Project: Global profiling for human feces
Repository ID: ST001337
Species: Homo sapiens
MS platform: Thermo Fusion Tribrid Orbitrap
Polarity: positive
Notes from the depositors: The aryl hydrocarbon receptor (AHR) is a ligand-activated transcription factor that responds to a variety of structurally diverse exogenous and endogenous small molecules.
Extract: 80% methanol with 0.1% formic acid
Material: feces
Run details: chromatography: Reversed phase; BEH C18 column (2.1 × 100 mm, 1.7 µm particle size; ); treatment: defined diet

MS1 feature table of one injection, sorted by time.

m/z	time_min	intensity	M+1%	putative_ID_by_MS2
130.086	15.83	1.8e6	-	C6H12NO2+
91.505	15.92	1.7e6	-
90.507	15.98	4.0e6	-
90.507	16.01	4.1e6	-
100.076	16.01	2.0e6	-
91.505	16.01	1.6e6	-
90.507	16.05	4.3e6	-
91.505	16.10	1.6e6	-
100.076	16.14	2.5e6	-
90.507	16.28	4.0e6	-
124.039	16.34	2.2e6	-	C6H6NO2+
100.076	16.36	3.0e6	-
99.512	16.36	2.6e6	-
90.507	16.54	4.2e6	-
91.505	16.56	1.6e6	-
90.507	16.60	4.2e6	-
91.505	16.60	1.6e6	-
130.086	16.69	1.8e6	-	C6H12NO2+
124.039	16.71	2.1e6	-	C6H6NO2+
90.507	16.76	4.0e6	-
100.076	16.81	3.1e6	-
90.507	16.87	4.1e6	-
124.039	16.87	2.1e6	-	C6H6NO2+
100.076	16.98	2.7e6	-
99.512	17.02	2.7e6	-
90.507	17.03	4.2e6	-
91.505	17.03	1.6e6	-
100.076	17.09	2.0e6	-
90.507	17.12	4.0e6	-
100.076	17.12	2.1e6	-
90.507	17.22	3.9e6	-
91.505	17.24	1.6e6	-
90.507	17.25	3.9e6	-
100.076	17.31	2.7e6	-
99.513	17.38	2.4e6	-
90.507	17.42	3.9e6	-
124.039	17.42	2.1e6	-	C6H6NO2+
100.076	17.46	3.1e6	-
99.512	17.52	2.9e6	-
130.086	17.52	1.9e6	-	C6H12NO2+
90.507	17.60	3.9e6	-
90.507	17.63	3.9e6	-
90.507	17.69	3.9e6	-
100.076	17.77	3.1e6	-
99.513	17.79	2.7e6	-
100.076	17.89	2.9e6	-
100.076	17.92	2.9e6	-
100.076	18.07	3.1e6	-
124.039	18.09	2.2e6	-	C6H6NO2+
118.086	18.11	1.7e6	-
90.507	18.16	3.9e6	-
124.087	18.16	1.5e6	-	C6H10N3+
100.076	18.18	3.2e6	-
90.507	18.24	3.8e6	-
100.076	18.31	3.2e6	-
124.039	18.31	2.2e6	-	C6H6NO2+
118.086	18.31	1.7e6	-
100.076	18.37	2.9e6	-
90.507	18.48	3.9e6	-
100.076	18.57	2.1e6	-
90.507	18.62	3.7e6	-
100.076	18.69	2.0e6	-
90.507	18.73	3.7e6	-
90.507	18.76	3.7e6	-
90.507	18.80	4.0e6	-
100.076	18.80	2.0e6	-
91.505	18.80	1.6e6	-
99.512	18.85	1.5e6	-
90.507	18.89	5.7e6	-
90.507	18.94	8.3e6	-
91.505	18.94	3.4e6	-
124.039	18.94	1.5e6	-	C6H6NO2+
81.521	18.96	1.3e7	0
125.986	18.98	5.9e6	5
91.505	18.98	2.6e6	-
84.960	19.00	5.1e6	1
99.512	19.00	2.6e6	-
90.526	19.02	8.0e6	-
79.018	19.02	4.5e6	-
100.076	19.02	3.0e6	-
124.039	19.02	2.0e6	-	C6H6NO2+
130.086	19.02	1.7e6	-	C6H12NO2+
81.521	19.04	3.1e7	0
125.986	19.04	8.2e6	4
214.918	19.04	1.5e6	-
84.960	19.08	5.8e6	1
82.022	19.08	2.2e6	-
81.521	19.10	3.2e7	-
97.992	19.10	2.0e6	3
125.986	19.12	8.1e6	-
89.507	19.14	3.0e6	-
82.023	19.16	2.1e6	-
89.507	19.18	2.5e6	-
81.521	19.20	2.4e7	-
84.960	19.20	4.6e6	-
81.521	19.21	3.0e7	-
100.076	19.21	3.6e6	-
89.507	19.25	5.6e6	-
81.521	19.29	1.2e7	-
89.507	19.32	1.0e7	-
113.964	19.32	3.9e6	-
100.076	19.32	3.0e6	-
81.521	19.38	8.4e6	-
113.964	19.40	7.3e6	-
113.964	19.44	9.8e6	-
89.507	19.48	2.1e7	0
100.076	19.48	4.7e6	-
90.507	19.48	1.5e6	-
113.964	19.50	1.1e7	-
98.512	19.50	1.6e6	-
77.999	19.50	1.4e6	-
89.507	19.54	2.1e7	-
100.076	19.54	5.7e6	-
141.959	19.54	3.0e6	-
90.009	19.54	1.4e6	-
127.039	19.55	2.1e6	-	C6H7O3+
89.507	19.57	2.0e7	-
113.964	19.57	1.3e7	-
141.959	19.59	3.3e6	-
158.961	19.59	2.6e6	-
113.964	19.61	1.3e7	-
81.521	19.61	2.0e6	-
100.076	19.63	6.1e6	-
89.507	19.67	1.8e7	-
113.964	19.67	1.4e7	-
141.959	19.67	3.7e6	-
158.961	19.67	3.3e6	-
127.039	19.67	3.1e6	-	C6H7O3+
98.512	19.67	2.1e6	-
77.999	19.67	1.6e6	-
118.086	19.67	1.6e6	-
113.964	19.71	1.4e7	-
96.961	19.71	1.4e6	-
100.076	19.75	7.6e6	-
127.039	19.77	4.1e6	-	C6H7O3+
130.086	19.77	1.6e6	-	C6H12NO2+
89.507	19.79	1.3e7	-
100.076	19.79	8.3e6	-
96.961	19.79	1.4e6	-
89.507	19.83	9.1e6	-
124.040	19.83	2.2e6	-	C6H6NO2+
100.076	19.90	1.0e7	-
127.039	19.96	5.5e6	-	C6H7O3+
